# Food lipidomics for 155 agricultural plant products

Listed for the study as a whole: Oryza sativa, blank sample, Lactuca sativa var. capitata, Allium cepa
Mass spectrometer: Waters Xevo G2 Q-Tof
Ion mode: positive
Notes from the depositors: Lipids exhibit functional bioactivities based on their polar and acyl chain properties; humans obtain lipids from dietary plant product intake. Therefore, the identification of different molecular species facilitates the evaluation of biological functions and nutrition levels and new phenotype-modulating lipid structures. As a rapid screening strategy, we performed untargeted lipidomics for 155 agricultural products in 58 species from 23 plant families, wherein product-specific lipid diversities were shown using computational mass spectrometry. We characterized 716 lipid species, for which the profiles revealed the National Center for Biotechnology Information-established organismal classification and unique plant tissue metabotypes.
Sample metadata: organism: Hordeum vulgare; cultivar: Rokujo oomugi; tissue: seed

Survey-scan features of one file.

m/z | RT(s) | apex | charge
283.152 | 822 | 8.2e2 | -
271.193 | 822 | 5.7e2 | -
255.126 | 822 | 7.6e2 | -
213.151 | 822 | 7.2e2 | -
173.080 | 822 | 6.8e2 | -
272.157 | 822 | 5.8e2 | -
229.146 | 823 | 1.2e3 | -
251.186 | 823 | 7.0e2 | -
167.109 | 823 | 1.2e3 | -
262.164 | 823 | 1.1e3 | -
201.114 | 823 | 1.1e3 | -
269.135 | 823 | 1.0e3 | -
290.162 | 823 | 6.3e2 | -
288.179 | 823 | 1.1e3 | -
137.097 | 823 | 8.0e2 | -
225.151 | 823 | 7.8e2 | -
105.956 | 823 | 6.9e2 | -
251.161 | 823 | 6.1e2 | -
241.108 | 824 | 7.1e2 | -
243.118 | 824 | 1.0e3 | -
225.113 | 824 | 9.3e2 | -
279.156 | 824 | 7.3e2 | -
293.172 | 824 | 6.5e2 | -
187.095 | 824 | 8.6e2 | -
213.114 | 824 | 1.5e3 | -
171.150 | 824 | 1.1e3 | -
283.157 | 824 | 8.4e2 | -
127.077 | 825 | 8.4e2 | -
209.115 | 825 | 7.8e2 | -
237.149 | 825 | 6.7e2 | -
103.959 | 825 | 9.7e2 | -
129.097 | 825 | 8.9e2 | -
318.193 | 826 | 7.2e2 | -
255.160 | 826 | 1.2e3 | -
251.129 | 826 | 7.3e2 | -
274.167 | 826 | 6.7e2 | -
229.108 | 826 | 6.7e2 | -
251.186 | 827 | 7.6e2 | -
262.167 | 827 | 1.1e3 | -
253.145 | 827 | 8.6e2 | -
223.137 | 827 | 6.9e2 | -
269.173 | 827 | 5.8e2 | -
288.179 | 827 | 1.4e3 | -
211.097 | 827 | 1.0e3 | -
185.079 | 827 | 7.3e2 | -
199.096 | 827 | 6.2e2 | -
135.105 | 827 | 6.1e2 | -
170.130 | 827 | 1.8e3 | -
241.146 | 827 | 8.2e2 | -
260.151 | 828 | 1.6e3 | -
153.089 | 828 | 9.5e2 | -
195.139 | 828 | 9.2e2 | -
271.187 | 828 | 6.5e2 | -
187.097 | 828 | 9.1e2 | -
171.106 | 828 | 8.5e2 | -
251.170 | 828 | 8.2e2 | -
271.158 | 828 | 6.8e2 | -
228.198 | 828 | 1.4e3 | -
239.125 | 828 | 8.9e2 | -
304.175 | 828 | 6.0e2 | -
391.290 | 828 | 5.8e2 | -
169.124 | 828 | 5.8e2 | -
129.105 | 828 | 7.3e2 | -
185.084 | 828 | 6.3e2 | -
244.156 | 829 | 1.3e3 | -
183.138 | 829 | 8.9e2 | -
195.104 | 829 | 8.0e2 | -
215.129 | 829 | 6.2e2 | -
179.111 | 829 | 6.2e2 | -
211.100 | 829 | 8.0e2 | -
115.075 | 829 | 6.6e2 | -
267.156 | 829 | 8.0e2 | -
302.198 | 829 | 5.9e2 | -
251.128 | 829 | 5.8e2 | -
253.179 | 830 | 7.7e2 | -
179.108 | 830 | 7.2e2 | -
129.097 | 830 | 7.0e2 | -
123.120 | 830 | 6.5e2 | -
260.187 | 830 | 5.7e2 | -
225.108 | 830 | 1.2e3 | -
137.097 | 830 | 7.2e2 | -
187.101 | 830 | 6.9e2 | -
119.094 | 830 | 6.1e2 | -
201.110 | 830 | 1.4e3 | -
245.140 | 830 | 9.1e2 | -
274.169 | 830 | 8.3e2 | -
199.099 | 830 | 6.7e2 | -
207.137 | 830 | 6.1e2 | -
237.150 | 830 | 6.0e2 | -
311.149 | 830 | 8.7e2 | -
228.195 | 831 | 1.2e3 | -
197.115 | 831 | 8.4e2 | -
185.072 | 831 | 6.1e2 | -
181.087 | 831 | 7.0e2 | -
151.098 | 831 | 5.9e2 | -
239.128 | 831 | 1.4e3 | -
187.132 | 831 | 8.3e2 | -
229.133 | 831 | 8.3e2 | -
181.124 | 831 | 6.9e2 | -
225.116 | 831 | 6.6e2 | -
197.154 | 831 | 6.4e2 | -
121.104 | 831 | 5.8e2 | -
171.098 | 832 | 1.3e3 | -
165.091 | 832 | 6.5e2 | -
195.129 | 832 | 1.0e3 | -
283.150 | 832 | 6.9e2 | -
183.144 | 833 | 7.0e2 | -
179.102 | 833 | 7.0e2 | -
251.185 | 833 | 8.3e2 | -
258.115 | 833 | 7.8e2 | -
103.960 | 833 | 6.7e2 | -
269.136 | 833 | 1.1e3 | -
164.958 | 833 | 8.6e2 | -
185.079 | 833 | 8.1e2 | -
149.025 | 833 | 7.5e2 | -
255.193 | 834 | 6.2e2 | -
167.107 | 834 | 1.1e3 | -
309.201 | 834 | 7.3e2 | -
123.117 | 834 | 5.8e2 | -
218.147 | 834 | 5.8e2 | -
181.121 | 834 | 5.8e2 | -
201.113 | 834 | 1.1e3 | -
139.120 | 834 | 9.0e2 | -
246.172 | 834 | 8.8e2 | -
279.168 | 834 | 8.7e2 | -
318.191 | 834 | 6.9e2 | -
193.149 | 834 | 6.7e2 | -
269.173 | 834 | 6.2e2 | -
251.124 | 835 | 6.7e2 | -
195.099 | 835 | 6.5e2 | -
274.169 | 835 | 7.8e2 | -
134.115 | 835 | 6.8e2 | -
228.198 | 835 | 1.4e3 | -
223.129 | 835 | 7.3e2 | -
302.194 | 835 | 7.0e2 | -
199.096 | 835 | 6.4e2 | -
241.106 | 835 | 6.3e2 | -
274.162 | 836 | 7.3e2 | -
257.143 | 836 | 7.7e2 | -
157.087 | 836 | 1.6e3 | -
170.128 | 836 | 1.5e3 | -
239.129 | 837 | 9.4e2 | -
245.139 | 837 | 8.8e2 | -
193.124 | 837 | 8.2e2 | -
137.097 | 837 | 7.1e2 | -
193.119 | 837 | 7.7e2 | -
304.175 | 837 | 7.5e2 | -
119.093 | 837 | 7.2e2 | -
246.168 | 837 | 5.9e2 | -
141.092 | 837 | 1.4e3 | -
229.143 | 837 | 1.1e3 | -
283.153 | 837 | 6.3e2 | -
183.139 | 838 | 6.8e2 | -
187.097 | 838 | 9.9e2 | -
213.152 | 838 | 9.6e2 | -
255.156 | 838 | 8.6e2 | -
237.148 | 838 | 8.4e2 | -
218.137 | 838 | 7.2e2 | -
185.083 | 838 | 6.0e2 | -
213.112 | 838 | 9.4e2 | -
267.162 | 838 | 8.5e2 | -
151.092 | 838 | 7.8e2 | -
223.129 | 838 | 5.8e2 | -
279.158 | 839 | 8.8e2 | -
251.184 | 839 | 7.9e2 | -
271.192 | 839 | 7.8e2 | -
169.123 | 839 | 6.9e2 | -
288.183 | 839 | 9.6e2 | -
253.147 | 839 | 7.9e2 | -
255.196 | 839 | 7.5e2 | -
269.143 | 839 | 7.0e2 | -
195.124 | 839 | 7.0e2 | -
185.119 | 839 | 9.7e2 | -
246.168 | 839 | 9.3e2 | -
257.137 | 839 | 8.5e2 | -
269.136 | 840 | 9.5e2 | -
129.103 | 840 | 8.7e2 | -
111.079 | 840 | 6.4e2 | -
239.126 | 840 | 1.2e3 | -
211.097 | 840 | 9.1e2 | -
244.153 | 840 | 7.0e2 | -
195.101 | 840 | 6.8e2 | -
229.110 | 840 | 6.6e2 | -
114.093 | 840 | 6.1e2 | -
262.162 | 840 | 8.6e2 | -
199.099 | 840 | 6.8e2 | -
391.286 | 840 | 6.5e2 | -
179.105 | 840 | 6.5e2 | -
227.203 | 840 | 6.3e2 | -
139.113 | 840 | 6.3e2 | -
267.157 | 841 | 8.5e2 | -
137.101 | 841 | 7.3e2 | -
113.060 | 841 | 6.2e2 | -
179.113 | 841 | 5.7e2 | -
165.093 | 841 | 7.7e2 | -
237.181 | 841 | 6.7e2 | -
170.130 | 842 | 1.7e3 | -
276.146 | 842 | 6.7e2 | -
245.140 | 842 | 6.3e2 | -
215.127 | 842 | 6.1e2 | -
285.168 | 842 | 7.1e2 | -
255.161 | 842 | 1.2e3 | -
171.101 | 842 | 1.1e3 | -
269.139 | 842 | 1.0e3 | -
211.094 | 842 | 8.8e2 | -
153.092 | 842 | 1.1e3 | -
195.137 | 842 | 8.0e2 | -
237.153 | 842 | 7.1e2 | -
225.151 | 842 | 6.0e2 | -
193.151 | 843 | 1.1e3 | -
248.153 | 843 | 9.9e2 | -
209.118 | 843 | 9.5e2 | -
243.123 | 843 | 9.1e2 | -
225.108 | 843 | 8.6e2 | -
201.111 | 843 | 8.1e2 | -
267.151 | 843 | 7.6e2 | -
213.148 | 843 | 1.1e3 | -
255.120 | 843 | 1.1e3 | -
255.155 | 844 | 1.4e3 | -
141.096 | 844 | 1.1e3 | -
171.105 | 844 | 8.2e2 | -
211.098 | 844 | 8.2e2 | -
193.121 | 844 | 6.0e2 | -
213.115 | 844 | 1.3e3 | -
163.136 | 844 | 6.2e2 | -
276.144 | 844 | 5.9e2 | -
188.959 | 845 | 1.4e3 | -
167.107 | 845 | 9.8e2 | -
255.124 | 845 | 8.5e2 | -
155.072 | 845 | 7.9e2 | -
223.130 | 845 | 7.0e2 | -
119.086 | 845 | 9.6e2 | -
141.090 | 845 | 8.1e2 | -
245.143 | 845 | 7.2e2 | -
272.149 | 845 | 5.9e2 | -
190.959 | 846 | 1.4e3 | -
239.125 | 846 | 8.1e2 | -
239.130 | 846 | 9.5e2 | -
281.172 | 846 | 6.2e2 | -
183.102 | 846 | 1.9e3 | -
215.129 | 846 | 8.9e2 | -
181.085 | 846 | 8.6e2 | -
229.108 | 846 | 5.9e2 | -
139.049 | 846 | 1.5e3 | -
129.104 | 846 | 9.0e2 | -
237.149 | 847 | 9.6e2 | -
197.122 | 847 | 7.8e2 | -
223.133 | 847 | 6.5e2 | -
155.111 | 847 | 8.4e2 | -
197.154 | 847 | 8.1e2 | -
213.153 | 847 | 8.1e2 | -
246.172 | 847 | 8.0e2 | -
271.156 | 847 | 7.4e2 | -
193.119 | 847 | 7.2e2 | -
195.135 | 847 | 6.6e2 | -
225.112 | 847 | 1.1e3 | -
195.103 | 847 | 8.4e2 | -
111.081 | 847 | 7.8e2 | -
260.148 | 847 | 1.0e3 | -
139.053 | 847 | 9.2e2 | -
225.146 | 847 | 7.3e2 | -
259.156 | 847 | 7.0e2 | -
215.166 | 847 | 6.1e2 | -
157.089 | 848 | 1.1e3 | -
251.161 | 848 | 9.5e2 | -
244.151 | 848 | 8.2e2 | -
271.152 | 848 | 7.7e2 | -
228.133 | 848 | 6.1e2 | -
185.083 | 848 | 8.3e2 | -
257.139 | 848 | 6.3e2 | -
267.150 | 848 | 1.5e3 | -
211.093 | 848 | 8.4e2 | -
255.193 | 848 | 6.9e2 | -
199.097 | 848 | 6.7e2 | -
195.108 | 848 | 6.3e2 | -
288.181 | 849 | 1.0e3 | -
251.187 | 849 | 8.9e2 | -
187.099 | 849 | 7.7e2 | -
193.123 | 849 | 6.8e2 | -
360.244 | 849 | 5.8e2 | -
318.192 | 849 | 7.2e2 | -
179.108 | 849 | 7.8e2 | -
391.281 | 849 | 6.2e2 | -
111.090 | 849 | 5.8e2 | -
155.107 | 849 | 1.6e3 | -
171.149 | 849 | 1.2e3 | -
190.952 | 849 | 1.1e3 | -
213.119 | 849 | 7.0e2 | -
157.086 | 850 | 1.1e3 | -
209.118 | 850 | 1.0e3 | -
201.116 | 850 | 8.4e2 | -
171.099 | 850 | 1.1e3 | -
257.126 | 850 | 1.1e3 | -
170.088 | 850 | 5.9e2 | -
255.161 | 850 | 9.7e2 | -
149.023 | 850 | 8.0e2 | -
255.128 | 850 | 7.1e2 | -
262.160 | 850 | 6.2e2 | -
332.211 | 850 | 6.1e2 | -
211.136 | 851 | 1.9e3 | -
239.202 | 851 | 1.0e3 | -
185.119 | 851 | 9.8e2 | -
243.127 | 851 | 7.4e2 | -
215.131 | 851 | 7.2e2 | -
285.174 | 851 | 6.4e2 | -
279.156 | 851 | 8.5e2 | -
269.172 | 851 | 1.0e3 | -
274.165 | 851 | 9.6e2 | -
269.138 | 851 | 9.2e2 | -
169.124 | 851 | 6.4e2 | -
235.172 | 851 | 6.2e2 | -
115.079 | 852 | 6.7e2 | -
183.144 | 852 | 6.6e2 | -
239.138 | 852 | 5.8e2 | -
257.126 | 852 | 1.1e3 | -
215.127 | 852 | 9.1e2 | -
193.115 | 852 | 7.0e2 | -
115.071 | 852 | 5.7e2 | -
188.960 | 852 | 1.1e3 | -
267.154 | 852 | 9.3e2 | -
260.146 | 852 | 9.1e2 | -
304.179 | 852 | 6.3e2 | -
199.134 | 852 | 1.0e3 | -
225.113 | 852 | 7.9e2 | 1
111.082 | 852 | 7.5e2 | -
109.101 | 852 | 6.8e2 | -
139.052 | 853 | 1.4e3 | -
253.178 | 853 | 7.2e2 | -
235.135 | 853 | 6.0e2 | -
197.118 | 853 | 1.5e3 | -
213.118 | 853 | 1.2e3 | -
129.101 | 853 | 8.1e2 | -
127.076 | 853 | 6.7e2 | -
213.113 | 854 | 1.4e3 | -
246.171 | 854 | 1.2e3 | -
143.069 | 854 | 6.6e2 | -
169.117 | 854 | 6.1e2 | -
151.094 | 854 | 5.9e2 | -
244.157 | 854 | 8.2e2 | -
245.139 | 854 | 6.8e2 | -
212.131 | 854 | 5.9e2 | -
225.149 | 854 | 8.9e2 | -
391.283 | 854 | 6.3e2 | -
109.064 | 854 | 6.3e2 | -
253.143 | 854 | 1.2e3 | -
153.091 | 854 | 8.8e2 | -
231.149 | 854 | 6.0e2 | -
229.143 | 855 | 1.4e3 | 1
215.134 | 855 | 7.2e2 | -
157.083 | 855 | 7.0e2 | -
304.173 | 855 | 6.8e2 | -
185.116 | 855 | 9.3e2 | -
255.194 | 855 | 7.8e2 | -
243.123 | 855 | 7.2e2 | -
271.155 | 855 | 6.5e2 | -
241.145 | 855 | 1.0e3 | -
185.152 | 855 | 5.8e2 | -
209.118 | 856 | 1.0e3 | -
262.163 | 856 | 8.9e2 | -
272.149 | 856 | 8.0e2 | -
181.125 | 856 | 6.8e2 | -
251.185 | 856 | 1.0e3 | -
181.083 | 856 | 7.2e2 | -
169.122 | 856 | 7.1e2 | -
115.077 | 856 | 8.9e2 | -
213.147 | 856 | 9.3e2 | 1
255.125 | 856 | 7.0e2 | -
157.087 | 857 | 9.5e2 | -
267.157 | 857 | 8.8e2 | -
139.053 | 857 | 8.3e2 | -
213.104 | 857 | 7.0e2 | -
204.125 | 857 | 5.8e2 | -
170.083 | 857 | 7.7e2 | -
215.127 | 857 | 6.1e2 | -
255.155 | 857 | 1.8e3 | -
223.134 | 857 | 7.0e2 | -
185.081 | 857 | 7.0e2 | -
274.164 | 857 | 8.4e2 | -
227.203 | 857 | 7.2e2 | -
187.129 | 857 | 7.2e2 | -
153.095 | 858 | 1.2e3 | -
246.170 | 858 | 8.9e2 | -
279.162 | 858 | 7.8e2 | -
251.190 | 858 | 7.0e2 | -
195.133 | 858 | 7.8e2 | -
225.112 | 858 | 8.1e2 | -
181.125 | 858 | 6.2e2 | -
255.122 | 859 | 8.5e2 | -
267.153 | 859 | 1.5e3 | -
213.115 | 859 | 1.4e3 | -
229.109 | 859 | 8.8e2 | -
197.116 | 859 | 8.5e2 | -
193.124 | 859 | 8.0e2 | -
211.135 | 859 | 1.6e3 | -
199.098 | 859 | 8.3e2 | -
125.095 | 859 | 6.2e2 | -
209.113 | 860 | 9.6e2 | -
195.124 | 860 | 7.2e2 | -
267.125 | 860 | 7.2e2 | -
151.112 | 860 | 6.6e2 | -
